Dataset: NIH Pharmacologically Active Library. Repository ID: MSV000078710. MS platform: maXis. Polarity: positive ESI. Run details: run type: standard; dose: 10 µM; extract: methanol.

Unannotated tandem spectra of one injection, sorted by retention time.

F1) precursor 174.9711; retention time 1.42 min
# m/z, intensità
66.030, 15
138.954, 100
139.954, 34
146.967, 52
154.951, 37
156.960, 47
159.101, 43
159.174, 18
174.973, 47

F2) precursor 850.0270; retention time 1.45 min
# m/z, intensità
107.974, 45
127.986, 46
135.002, 41
148.962, 32
149.940, 41
299.923, 44
371.883, 33
420.809, 27
429.988, 39
495.964, 37
543.960, 42
550.792, 27
585.828, 32
689.721, 32
693.951, 24
707.402, 34
748.686, 33
788.009, 39
789.004, 30
807.988, 100
809.000, 41
841.711, 35

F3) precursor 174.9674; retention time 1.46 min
# m/z, intensità
114.090, 81
116.924, 20
118.994, 56
138.948, 100

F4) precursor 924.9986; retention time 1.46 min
# m/z, intensità
216.952, 4
234.966, 3
244.921, 5
250.911, 3
259.947, 3
321.931, 5
342.929, 5
357.919, 3
433.945, 4
451.945, 3
453.951, 4
545.968, 3
565.956, 10
657.966, 3
677.976, 7
678.972, 5
789.988, 10
790.955, 5
791.005, 3
922.009, 100
922.161, 3
923.010, 19

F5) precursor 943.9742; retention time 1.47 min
# m/z, intensità
133.989, 38
329.024, 38
442.480, 71
497.157, 39
499.387, 21
574.085, 50
600.799, 38
620.775, 39
631.708, 33
670.418, 37
675.716, 39
702.841, 33
718.685, 43
764.728, 47
803.477, 61
808.054, 36
835.705, 70
921.974, 28
943.978, 100

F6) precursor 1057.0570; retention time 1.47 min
# m/z, intensità
136.075, 84
137.077, 27
138.114, 15
150.050, 33
234.969, 26
278.321, 18
488.778, 16
516.541, 37
575.569, 27
677.974, 19
692.673, 21
702.630, 21
740.041, 25
755.646, 27
789.988, 25
810.358, 17
811.010, 16
923.068, 26
943.982, 100
944.990, 56
945.952, 17
975.291, 24

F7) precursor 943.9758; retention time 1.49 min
# m/z, intensità
134.983, 25
154.102, 25
165.918, 23
259.058, 25
349.954, 25
374.883, 22
430.901, 20
461.782, 17
516.011, 26
536.825, 15
539.614, 29
611.708, 22
638.771, 26
677.952, 26
687.929, 17
697.620, 16
717.852, 17
718.829, 15
757.359, 16
813.806, 21
876.131, 41
943.974, 100

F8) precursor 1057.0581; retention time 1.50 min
# m/z, intensità
89.015, 12
132.120, 14
136.072, 51
233.008, 19
443.422, 10
590.660, 15
662.407, 11
679.670, 10
689.799, 11
690.139, 17
700.694, 14
756.641, 14
816.522, 13
943.559, 12
943.797, 20
943.877, 17
943.985, 100
945.002, 35
945.131, 11
946.024, 12
975.948, 14
987.567, 18

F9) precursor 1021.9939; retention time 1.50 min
# m/z, intensità
600.745, 31
603.114, 37
627.732, 26
652.791, 28
712.965, 19
787.014, 5
897.611, 39
903.662, 11
904.650, 28
943.993, 100
944.941, 32
946.012, 29
946.153, 29
949.045, 35

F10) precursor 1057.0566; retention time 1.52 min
# m/z, intensità
88.047, 23
136.073, 100
370.204, 12
474.863, 20
628.689, 10
628.724, 12
734.657, 18
755.082, 13
808.008, 16
815.584, 16
907.094, 5
916.415, 23
943.994, 96
944.979, 30
945.498, 7
945.991, 15
946.208, 11
950.627, 9
955.285, 8
964.498, 29
977.921, 12
1044.676, 14

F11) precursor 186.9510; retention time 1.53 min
# m/z, intensità
85.932, 44
98.962, 43
100.950, 100
116.971, 48
120.952, 45
128.058, 35
140.978, 40
177.911, 37

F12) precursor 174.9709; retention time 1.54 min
# m/z, intensità
62.959, 24
104.996, 38
106.990, 41
131.930, 40
138.951, 100
140.954, 34
146.897, 4
152.031, 39
156.967, 34
160.107, 26

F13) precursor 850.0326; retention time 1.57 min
# m/z, intensità
135.004, 44
147.003, 38
158.960, 45
236.962, 37
359.940, 26
421.949, 28
450.923, 32
459.343, 31
484.996, 29
515.817, 43
523.949, 30
525.436, 37
602.693, 42
650.688, 32
675.979, 26
701.448, 31
771.037, 39
807.951, 30
807.996, 100
808.974, 28
810.001, 36
810.040, 34

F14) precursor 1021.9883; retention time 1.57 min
# m/z, intensità
246.128, 27
432.923, 31
668.641, 41
709.669, 23
743.168, 33
822.722, 17
917.127, 27
943.966, 30
944.014, 100
945.000, 22
949.413, 36
956.971, 40
959.501, 5

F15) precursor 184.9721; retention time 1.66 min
# m/z, intensità
91.982, 41
97.965, 41
98.970, 35
111.902, 52
113.964, 55
118.966, 41
118.984, 60
120.954, 46
125.892, 45
126.969, 100
131.976, 47
138.964, 48
139.007, 11
152.955, 45
158.970, 16
161.910, 46
174.981, 43

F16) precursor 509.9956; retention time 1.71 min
# m/z, intensità
198.763, 86
346.971, 100
373.874, 57
399.245, 61
410.857, 70
437.154, 32
456.838, 68
466.160, 80

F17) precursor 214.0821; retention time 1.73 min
# m/z, intensità
136.069, 100
138.962, 80
142.922, 100
152.918, 47
166.042, 51
178.910, 54
188.066, 54

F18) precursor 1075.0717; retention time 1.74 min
# m/z, intensità
114.064, 30
154.035, 27
154.070, 29
154.095, 100
155.067, 33
156.100, 28
157.089, 47
158.965, 44
346.189, 4
358.201, 26
617.867, 24
694.932, 27
706.428, 4
769.613, 21
789.955, 19
906.507, 13
906.999, 24
915.555, 33
946.013, 30
965.240, 24
1062.904, 29

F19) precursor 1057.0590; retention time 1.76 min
# m/z, intensità
134.967, 14
136.072, 57
137.075, 20
141.056, 15
264.006, 8
596.766, 13
642.464, 14
703.606, 13
734.690, 5
763.831, 16
812.870, 13
816.636, 8
826.643, 12
922.028, 14
943.985, 100
944.927, 15
944.994, 24
945.976, 12
947.286, 20
949.051, 11
960.429, 5
1019.948, 13

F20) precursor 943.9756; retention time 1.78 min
# m/z, intensità
107.966, 55
150.963, 29
256.968, 55
379.937, 41
518.778, 41
518.818, 41
563.797, 54
574.648, 52
586.701, 42
602.723, 43
628.236, 52
631.083, 55
636.690, 43
667.859, 41
701.965, 39
739.348, 65
744.580, 33
754.776, 100
805.024, 29
849.658, 35
873.635, 36
902.006, 52

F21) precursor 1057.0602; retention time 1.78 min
# m/z, intensità
74.040, 14
120.865, 21
126.986, 10
133.952, 16
136.071, 100
137.073, 21
137.857, 11
546.428, 17
553.143, 14
565.973, 16
628.934, 17
773.565, 17
803.652, 11
822.820, 17
873.294, 11
943.993, 99
944.999, 16
945.058, 11
946.055, 11
947.213, 12
991.581, 14
1039.973, 19

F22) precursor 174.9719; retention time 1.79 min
# m/z, intensità
106.992, 49
114.089, 20
138.957, 39
139.110, 24
151.147, 13
156.958, 100
174.971, 30

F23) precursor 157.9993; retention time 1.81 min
# m/z, intensità
100.483, 44
106.961, 100
142.019, 30

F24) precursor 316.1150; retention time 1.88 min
# m/z, intensità
104.137, 34
105.070, 49
107.053, 26
119.088, 41
126.010, 31
141.025, 26
148.984, 37
154.016, 79
182.055, 39
195.110, 46
197.090, 36
206.873, 44
213.923, 30
216.050, 39
217.064, 32
233.033, 39
244.093, 30
260.059, 100
261.093, 41
290.905, 35
307.868, 40
316.119, 34

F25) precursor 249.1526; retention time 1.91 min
# m/z, intensità
101.072, 55
115.007, 39
136.071, 100
154.090, 41
195.010, 5

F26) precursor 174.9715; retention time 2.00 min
# m/z, intensità
58.966, 19
116.984, 55
138.954, 100
148.957, 34
156.962, 97
160.094, 29
174.973, 51

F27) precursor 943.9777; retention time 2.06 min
# m/z, intensità
137.075, 23
202.907, 12
321.939, 20
400.813, 19
547.815, 15
557.835, 11
561.144, 13
602.796, 17
622.254, 16
657.984, 15
659.348, 24
677.984, 18
713.588, 19
759.711, 24
804.617, 13
815.011, 14
816.859, 14
859.999, 25
882.896, 14
926.342, 18
941.787, 12
943.978, 100

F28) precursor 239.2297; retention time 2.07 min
# m/z, intensità
130.962, 100
150.946, 74
186.986, 90

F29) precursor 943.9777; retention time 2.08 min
# m/z, intensità
132.983, 59
383.760, 57
432.861, 100
459.791, 48
472.926, 67
476.808, 69
499.760, 39
507.501, 77
534.701, 39
545.958, 33
565.987, 54
599.780, 62
604.698, 77
654.409, 93
674.402, 67
723.002, 69
754.633, 57
880.661, 49
901.969, 30
902.274, 20
915.186, 38
922.070, 34

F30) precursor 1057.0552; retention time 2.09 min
# m/z, intensità
109.841, 21
114.100, 27
121.904, 23
136.073, 64
137.068, 29
138.051, 20
167.015, 29
292.231, 24
705.766, 27
734.641, 22
778.711, 18
779.683, 27
832.519, 20
929.549, 20
943.989, 100
944.525, 16
944.972, 23
945.022, 21
946.042, 19
955.678, 17
977.889, 19
978.935, 26

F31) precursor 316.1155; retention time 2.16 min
# m/z, intensità
105.063, 39
107.049, 48
108.057, 40
119.088, 59
123.078, 44
126.017, 45
130.082, 40
131.067, 47
135.115, 39
141.019, 57
154.012, 44
159.081, 53
159.121, 41
171.075, 53
193.036, 56
196.072, 46
197.083, 41
219.024, 42
232.055, 41
232.086, 59
260.057, 100
262.051, 51

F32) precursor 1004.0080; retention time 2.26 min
# m/z, intensità
676.896, 10
766.044, 32
815.602, 28
863.458, 39
882.015, 28
884.932, 21
922.047, 27
923.014, 11
944.013, 100
944.997, 27
946.160, 17
966.552, 21

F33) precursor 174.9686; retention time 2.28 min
# m/z, intensità
89.004, 42
106.992, 44
115.968, 48
119.978, 48
120.954, 56
122.955, 48
130.003, 62
136.979, 14
138.941, 36
140.961, 55
158.958, 27
174.969, 100

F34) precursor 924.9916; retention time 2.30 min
# m/z, intensità
136.079, 3
153.974, 3
237.745, 3
237.975, 3
250.911, 3
319.934, 5
428.459, 3
433.946, 7
453.948, 5
565.964, 7
566.966, 3
568.899, 3
657.977, 4
675.982, 6
677.974, 10
678.964, 4
770.033, 3
789.991, 8
790.991, 3
858.943, 3
922.010, 100
923.017, 29

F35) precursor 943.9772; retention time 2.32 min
# m/z, intensità
259.049, 23
340.892, 26
384.334, 17
561.932, 16
585.831, 3
623.639, 18
628.840, 23
631.783, 25
692.206, 22
710.666, 22
790.934, 15
810.749, 23
815.448, 18
842.912, 21
845.706, 18
857.054, 21
922.046, 15
943.984, 100

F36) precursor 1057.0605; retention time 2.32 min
# m/z, intensità
45.908, 27
65.921, 24
114.102, 25
120.987, 16
134.997, 16
136.075, 75
195.939, 16
206.135, 22
376.925, 19
491.973, 16
566.115, 20
666.913, 22
682.927, 22
731.268, 18
747.777, 18
753.612, 24
789.988, 15
801.250, 21
943.989, 100
944.991, 43
946.992, 18
1021.919, 15

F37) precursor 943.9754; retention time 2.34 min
# m/z, intensità
135.002, 36
161.017, 31
201.077, 28
375.107, 35
451.997, 30
492.786, 27
508.013, 31
526.125, 21
528.611, 37
554.703, 18
614.769, 18
633.780, 18
652.786, 20
690.170, 20
692.463, 25
695.378, 23
700.273, 23
746.079, 32
753.847, 18
829.983, 31
872.076, 17
943.989, 100

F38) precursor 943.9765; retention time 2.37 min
# m/z, intensità
418.115, 10
455.346, 100
455.775, 46
542.768, 54
632.654, 73
633.781, 79
645.272, 85
726.062, 81
731.742, 46
842.756, 77
890.619, 52
901.970, 56
902.066, 67
902.999, 40
914.995, 33

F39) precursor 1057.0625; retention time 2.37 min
# m/z, intensità
119.875, 9
136.073, 65
139.058, 20
154.082, 10
543.273, 9
640.055, 12
671.717, 20
692.851, 9
693.694, 9
763.006, 11
828.585, 16
873.823, 11
874.954, 10
877.687, 9
884.612, 13
943.517, 13
943.664, 10
943.995, 100
944.983, 14
945.162, 13
946.003, 9
1039.999, 12

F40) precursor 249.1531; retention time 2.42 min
# m/z, intensità
127.914, 33
134.974, 12
136.073, 100
137.075, 58
148.072, 44
160.052, 23
168.058, 39
174.987, 46
194.974, 46
233.891, 55

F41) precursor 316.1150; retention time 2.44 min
# m/z, intensità
52.035, 29
99.008, 24
100.991, 21
108.046, 27
119.090, 21
124.085, 29
141.011, 25
150.008, 20
154.016, 23
174.971, 29
214.054, 24
217.032, 25
219.039, 19
232.037, 27
237.110, 18
260.058, 100
260.082, 20
262.053, 22
268.915, 27
285.086, 24
286.075, 23
300.082, 35

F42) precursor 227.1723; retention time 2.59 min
# m/z, intensità
44.999, 23
114.057, 31
114.092, 100
115.091, 18
118.942, 17
122.977, 24
136.888, 11
138.952, 23
148.991, 11
149.943, 22
156.970, 12
159.136, 23
160.899, 22
163.932, 23
166.956, 19
170.038, 27
170.085, 12
171.052, 7
174.992, 25
184.975, 23
193.950, 6
209.956, 26

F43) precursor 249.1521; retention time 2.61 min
# m/z, intensità
120.083, 11
120.983, 11
136.073, 100
137.077, 11
137.875, 6
138.962, 10
156.969, 11
178.934, 8
186.940, 7

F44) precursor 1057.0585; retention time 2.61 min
# m/z, intensità
98.121, 9
111.880, 9
132.986, 11
136.073, 45
157.002, 8
458.823, 10
525.117, 9
538.173, 13
578.826, 8
622.760, 10
688.060, 16
781.641, 8
807.171, 12
921.998, 10
926.888, 10
933.474, 9
943.993, 100
944.648, 14
944.988, 31
946.011, 8
948.788, 11
977.953, 8

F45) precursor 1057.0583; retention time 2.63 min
# m/z, intensità
136.072, 49
183.099, 15
203.066, 8
326.912, 16
547.410, 13
660.028, 10
662.392, 9
677.995, 10
696.639, 14
791.164, 15
796.710, 12
798.852, 12
855.982, 15
869.205, 13
917.290, 17
925.761, 9
941.317, 9
943.987, 100
944.000, 75
945.001, 28
945.738, 11
945.993, 9

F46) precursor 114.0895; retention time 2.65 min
# m/z, intensità
94.125, 14
114.092, 100

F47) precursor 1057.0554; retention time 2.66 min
# m/z, intensità
136.070, 37
216.961, 12
393.894, 20
437.158, 15
542.791, 17
570.818, 19
576.735, 15
642.751, 15
665.772, 16
769.684, 16
788.601, 15
829.009, 20
834.974, 11
858.727, 23
869.375, 11
943.967, 44
944.000, 100
944.244, 11
944.982, 16
949.009, 12
958.555, 12
966.675, 12

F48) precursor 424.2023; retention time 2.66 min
# m/z, intensità
60.994, 17
86.995, 12
136.068, 12
159.156, 13
170.067, 14
172.892, 19
178.828, 16
188.063, 15
189.009, 14
198.042, 100
199.039, 13
200.045, 19
203.199, 14
216.048, 33
216.885, 14
230.893, 16
234.069, 16
239.109, 14
311.132, 16
317.246, 13
331.212, 15
348.835, 13

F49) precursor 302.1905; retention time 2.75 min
# m/z, intensità
61.909, 15
87.908, 28
95.085, 44
97.961, 30
101.872, 21
102.092, 100
102.132, 7
103.096, 22
104.100, 18
123.117, 63
124.120, 19
128.108, 21
143.863, 16
164.887, 13
188.063, 22
197.044, 24
230.098, 20
244.989, 7
256.885, 19
259.905, 6
281.922, 24
302.194, 21

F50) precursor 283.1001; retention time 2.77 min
# m/z, intensità
88.874, 52
91.056, 100
95.081, 35
109.100, 47
115.061, 41
116.059, 97
117.124, 5
119.075, 61
129.072, 40
131.085, 67
156.994, 41
183.913, 48
190.072, 47
198.040, 34
210.946, 45
226.097, 42
228.106, 40
244.937, 29
252.951, 31
256.920, 15

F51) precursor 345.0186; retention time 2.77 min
# m/z, intensità
110.977, 12
169.007, 7
215.048, 42
226.997, 100
228.997, 30
238.912, 39
241.858, 5
260.980, 32
262.982, 38
271.126, 25
281.064, 38
285.146, 30

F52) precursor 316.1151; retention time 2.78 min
# m/z, intensità
88.996, 50
99.048, 51
107.044, 87
108.055, 30
110.063, 50
115.029, 44
116.107, 53
116.926, 37
132.037, 34
147.100, 36
163.106, 36
166.997, 48
199.025, 35
210.086, 41
214.042, 30
216.128, 59
220.041, 52
231.044, 41
232.896, 45
259.892, 50
260.064, 100
262.059, 83

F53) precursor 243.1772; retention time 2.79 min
# m/z, intensità
95.083, 13
99.046, 9
101.023, 15
101.121, 9
102.092, 100
103.094, 11
114.089, 10
120.115, 11
123.119, 27
126.057, 13
128.103, 10
130.064, 10
145.046, 51
146.056, 14
171.914, 10
184.161, 8
195.054, 11
202.106, 40
203.112, 10
204.119, 11
206.870, 10
230.935, 15

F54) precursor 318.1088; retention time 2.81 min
# m/z, intensità
70.007, 48
103.865, 58
105.075, 41
107.051, 46
122.963, 42
123.111, 51
135.120, 53
143.020, 38
159.068, 36
170.046, 48
196.081, 45
196.905, 44
197.078, 33
198.960, 56
216.120, 52
217.037, 45
233.057, 61
260.055, 100
261.070, 54
262.075, 45
294.925, 34
316.125, 33

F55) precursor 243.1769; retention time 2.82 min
# m/z, intensità
84.996, 62
101.891, 35
102.067, 39
102.091, 88
103.091, 32
111.008, 57
115.003, 50
115.054, 51
123.115, 100
128.106, 52
145.043, 35
156.969, 47
187.079, 44
191.942, 42

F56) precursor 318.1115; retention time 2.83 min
# m/z, intensità
59.068, 47
95.092, 55
102.086, 44
107.043, 48
116.011, 40
123.078, 52
143.020, 58
144.074, 55
152.997, 58
154.018, 40
155.070, 51
156.010, 42
178.006, 48
191.031, 47
197.082, 56
209.123, 40
215.042, 58
216.114, 100
244.059, 58
261.060, 42
273.102, 47
316.114, 72

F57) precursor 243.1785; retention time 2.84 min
# m/z, intensità
48.902, 2
49.972, 3
62.969, 2
63.064, 3
84.968, 3
86.026, 3
91.055, 2
95.085, 3
99.866, 4
101.027, 2
102.092, 100
103.095, 3
108.088, 2
110.093, 3
121.092, 3
123.117, 46
128.107, 10
129.108, 3
139.914, 2
156.145, 2
161.083, 3
230.905, 3

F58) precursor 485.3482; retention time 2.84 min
# m/z, intensità
102.089, 100
123.114, 16
128.106, 18
177.039, 17
184.161, 33
185.162, 20
222.110, 18
225.044, 19
249.308, 5
256.875, 7
257.105, 21
300.830, 8
302.197, 52
321.946, 21
338.851, 8
354.036, 15
356.802, 20
372.333, 20
385.994, 19
391.082, 14
392.832, 14

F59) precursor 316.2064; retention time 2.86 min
# m/z, intensità
63.923, 47
97.857, 46
99.045, 82
102.095, 61
108.096, 39
115.039, 82
116.106, 90
123.078, 67
133.117, 42
134.072, 41
135.078, 44
154.055, 37
158.930, 39
159.063, 100
160.067, 36
161.212, 41
170.087, 43
176.091, 69
199.098, 37
210.886, 37
216.121, 85
292.762, 38

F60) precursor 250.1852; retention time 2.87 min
# m/z, intensità
101.023, 21
116.107, 83
117.110, 38
117.847, 13
123.111, 22
124.123, 22
136.070, 7
145.045, 84
156.100, 13
163.976, 24
198.932, 14
202.107, 100
203.077, 16
203.104, 20
208.928, 19
216.941, 39
234.930, 11

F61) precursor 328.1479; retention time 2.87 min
# m/z, intensità
95.087, 48
115.048, 51
143.086, 45
169.071, 48
184.087, 62
193.891, 40
197.100, 38
199.070, 42
212.055, 41
212.087, 100
225.104, 56
228.097, 49
238.082, 41
240.104, 51
246.809, 67
253.100, 65
253.128, 69
254.076, 35
255.108, 35
268.137, 43
294.918, 41
301.988, 52

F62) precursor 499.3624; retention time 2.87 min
# m/z, intensità
116.105, 100
117.074, 27
117.113, 18
124.116, 22
162.075, 20
184.078, 25
184.170, 71
185.173, 21
190.017, 22
193.961, 22
206.942, 19
209.141, 21
302.088, 31
302.197, 22
323.667, 19
327.154, 37
356.918, 20
399.291, 52
400.280, 25
425.296, 25
441.305, 24
499.359, 19

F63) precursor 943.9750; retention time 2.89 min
# m/z, intensità
115.035, 86
129.049, 100
136.073, 74
188.189, 9
292.905, 60
318.037, 59
493.436, 34
628.660, 67
646.733, 55
700.699, 71
721.254, 47
780.901, 71
805.769, 43
902.006, 47
904.973, 38
915.988, 14
931.996, 45
